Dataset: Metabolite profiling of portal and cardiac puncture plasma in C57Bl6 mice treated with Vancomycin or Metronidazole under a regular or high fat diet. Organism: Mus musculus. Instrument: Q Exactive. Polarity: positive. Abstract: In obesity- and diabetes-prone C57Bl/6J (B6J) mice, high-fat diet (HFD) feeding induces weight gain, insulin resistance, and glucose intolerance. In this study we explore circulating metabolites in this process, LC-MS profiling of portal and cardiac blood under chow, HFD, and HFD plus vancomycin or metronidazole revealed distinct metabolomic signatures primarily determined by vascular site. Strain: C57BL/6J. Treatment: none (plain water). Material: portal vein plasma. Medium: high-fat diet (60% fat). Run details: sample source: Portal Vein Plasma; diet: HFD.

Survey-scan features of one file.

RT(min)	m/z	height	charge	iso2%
1.82	268.160	3.3e5	-	-
1.82	392.298	2.8e5	-	-
1.82	422.235	2.3e6	1	-
1.82	245.173	2.0e6	-	-
1.82	157.085	1.5e6	-	-
1.82	369.222	1.3e6	-	-
1.82	270.168	1.0e6	-	-
1.82	281.172	9.2e5	-	-
1.82	137.095	9.2e5	-	-
1.82	309.165	8.8e5	-	-
1.82	330.188	6.4e5	-	-
1.82	397.198	6.3e5	-	-
1.82	285.092	5.8e5	-	-
1.82	193.121	5.5e5	-	-
1.82	175.096	5.5e5	-	-
1.82	376.230	5.4e5	-	-
1.82	202.143	4.9e5	-	-
1.82	221.116	4.7e5	-	-
1.82	73.544	3.8e5	-	-
1.82	302.157	3.8e5	-	-
1.82	270.131	2.4e5	-	-
1.82	244.189	2.5e6	-	-
1.82	460.266	1.4e6	-	-
1.82	278.194	1.1e6	-	-
1.82	437.190	1.0e6	-	-
1.82	214.151	1.0e6	-	-
1.82	364.266	1.0e6	-	-
1.82	107.085	5.8e5	-	-
1.82	408.256	5.0e5	-	-
1.82	284.293	4.6e5	-	-
1.82	211.168	3.6e5	-	-
1.82	299.146	2.9e5	-	-
1.83	211.132	1.2e6	-	-
1.83	198.184	9.7e5	-	-
1.83	209.152	7.0e5	-	-
1.83	251.162	5.1e5	-	-
1.83	81.069	4.6e5	-	-
1.83	293.172	3.2e5	-	-
1.83	313.198	2.6e6	1	77
1.83	387.190	1.9e6	1	-
1.83	408.220	1.2e6	-	-
1.83	448.250	1.0e6	-	-
1.83	508.309	9.0e5	1	-
1.83	293.133	7.7e5	-	-
1.83	78.802	7.6e5	-	-
1.83	208.168	6.8e5	-	-
1.83	282.168	5.4e5	-	-
1.83	362.214	5.3e5	-	-
1.83	191.142	4.1e5	-	-
1.83	522.220	4.0e5	-	-
1.83	209.176	3.8e5	-	-
1.83	258.132	2.0e5	-	-
1.84	373.183	1.2e6	1	-
1.84	248.184	7.5e5	-	-
1.84	348.199	5.6e5	-	-
1.84	371.180	5.5e5	-	-
1.84	316.173	4.1e5	-	-
1.84	83.084	3.6e5	-	-
1.84	547.344	3.2e5	-	-
1.84	529.334	1.2e6	-	-
1.84	286.163	1.2e6	-	-
1.84	246.176	3.6e5	-	-
1.84	453.164	3.5e5	-	-
1.85	264.179	2.5e6	-	-
1.85	269.135	1.3e6	-	-
1.85	95.085	1.2e6	-	-
1.85	331.209	1.1e6	-	-
1.85	323.181	9.6e5	-	-
1.85	311.123	8.5e5	-	-
1.85	73.264	8.1e5	-	-
1.85	611.245	8.1e5	-	-
1.85	251.126	6.6e5	-	-
1.85	625.260	4.5e5	-	-
1.85	494.293	4.3e5	-	-
1.85	300.186	4.1e5	-	-
1.85	292.201	3.7e5	-	-
1.85	494.189	3.4e5	-	-
1.85	656.276	3.3e5	-	-
1.85	223.095	1.9e5	-	-
1.85	231.158	2.3e6	1	-
1.85	242.137	2.0e6	1	-
1.85	81.069	9.2e5	-	-
1.85	346.256	9.1e5	-	-
1.85	234.132	8.1e5	-	-
1.85	228.122	7.1e5	-	-
1.85	265.142	5.6e5	-	-
1.85	359.167	5.4e5	-	-
1.85	245.192	3.8e5	-	-
1.85	334.183	2.9e5	-	-
1.85	101.023	1.8e5	-	-
1.86	478.194	2.4e6	1	-
1.86	267.157	1.2e6	-	-
1.86	445.240	7.0e5	-	-
1.86	285.131	4.1e5	-	-
1.86	277.141	1.7e5	-	-
1.86	137.059	1.6e6	-	-
1.86	243.194	9.3e5	-	-
1.86	345.188	8.2e5	-	-
1.86	394.204	7.0e5	-	-
1.86	151.111	5.1e5	-	-
1.86	480.210	3.4e5	-	-
1.86	143.069	3.0e5	-	-
1.86	153.090	2.8e6	-	-
1.86	197.116	1.3e6	-	-
1.86	179.106	6.5e5	-	-
1.86	129.054	4.1e5	-	-
1.86	320.167	3.4e5	-	-
1.87	239.126	1.5e6	1	-
1.87	192.137	9.4e5	-	-
1.87	420.220	5.2e5	-	-
1.87	282.277	4.6e5	-	-
1.87	160.020	3.6e5	-	-
1.87	345.152	2.8e5	-	-
1.87	233.137	2.8e6	1	14
1.87	341.191	2.2e6	1	-
1.87	304.210	2.2e6	1	-
1.87	279.017	1.4e6	-	-
1.87	325.115	6.2e5	-	-
1.87	442.203	5.9e5	-	-
1.87	111.043	5.5e5	-	-
1.87	255.121	4.7e5	-	-
1.87	391.266	3.7e5	-	-
1.87	263.126	3.6e5	-	-
1.87	519.313	3.5e5	-	-
1.87	174.111	3.1e5	-	-
1.87	147.064	3.1e5	-	-
1.87	87.044	3.0e5	-	-
1.88	374.140	1.5e6	1	-
1.88	310.059	7.2e5	-	-
1.88	331.172	5.6e5	-	-
1.88	378.355	4.8e5	-	-
1.88	354.334	4.3e5	-	-
1.88	70.010	4.1e5	-	-
1.88	250.163	3.7e5	-	-
1.88	347.313	3.5e5	-	-
1.88	137.059	2.5e6	-	-
1.88	183.101	1.4e6	-	-
1.88	190.106	8.7e5	-	-
1.88	163.074	8.0e5	-	-
1.88	332.241	7.1e5	-	-
1.88	483.292	5.2e5	-	-
1.88	282.028	4.4e5	-	-
1.88	205.121	3.8e5	-	-
1.88	599.246	3.3e5	-	-
1.88	93.069	3.1e5	-	-
1.88	447.293	3.0e5	-	-
1.88	284.183	2.6e5	-	-
1.88	217.142	2.6e5	-	-
1.89	113.059	2.4e6	-	-
1.89	191.163	1.6e6	-	-
1.89	364.339	8.9e5	-	-
1.89	181.085	8.3e5	-	-
1.89	214.106	6.9e5	-	-
1.89	71.794	5.2e5	-	-
1.89	440.309	4.5e5	-	-
1.89	123.043	4.5e5	-	-
1.89	212.090	3.9e5	-	-
1.89	323.083	3.7e5	-	-
1.89	333.297	3.6e5	-	-
1.89	452.246	3.3e5	-	-
1.89	223.095	3.0e5	-	-
1.89	248.147	2.5e6	-	-
1.89	595.251	1.5e6	1	-
1.89	149.059	1.4e6	-	-
1.89	121.064	1.3e6	-	-
1.89	350.324	6.8e5	-	-
1.89	165.090	6.4e5	-	-
1.89	473.272	6.0e5	-	-
1.89	487.287	3.6e5	-	-
1.89	400.156	3.3e5	-	-
1.90	244.153	2.5e6	1	-
1.90	501.303	1.1e6	1	-
1.90	261.204	8.6e5	-	-
1.90	492.210	8.2e5	1	-
1.90	459.256	7.3e5	-	-
1.90	352.318	6.7e5	-	-
1.90	261.151	6.6e5	-	-
1.90	249.204	6.4e5	-	-
1.90	226.106	6.3e5	-	-
1.90	219.121	5.2e5	-	-
1.90	156.073	3.2e5	-	-
1.90	408.305	2.8e5	-	-
1.90	344.277	1.7e5	-	-
1.90	267.118	2.3e6	1	-
1.90	152.078	2.0e6	-	-
1.90	336.308	1.4e6	-	-
1.90	319.282	6.4e5	-	-
1.90	358.146	5.8e5	-	-
1.90	85.028	3.8e5	-	-
1.90	347.203	3.6e5	-	-
1.90	317.157	3.3e5	-	-
1.90	111.080	2.9e5	-	-
1.90	167.069	2.0e6	-	-
1.90	158.153	1.5e6	-	-
1.90	274.164	7.4e5	-	-
1.90	361.173	5.7e5	-	-
1.90	100.075	4.5e5	-	-
1.90	145.049	3.4e5	-	-
1.90	457.180	3.1e5	-	-
1.91	232.153	1.7e6	-	-
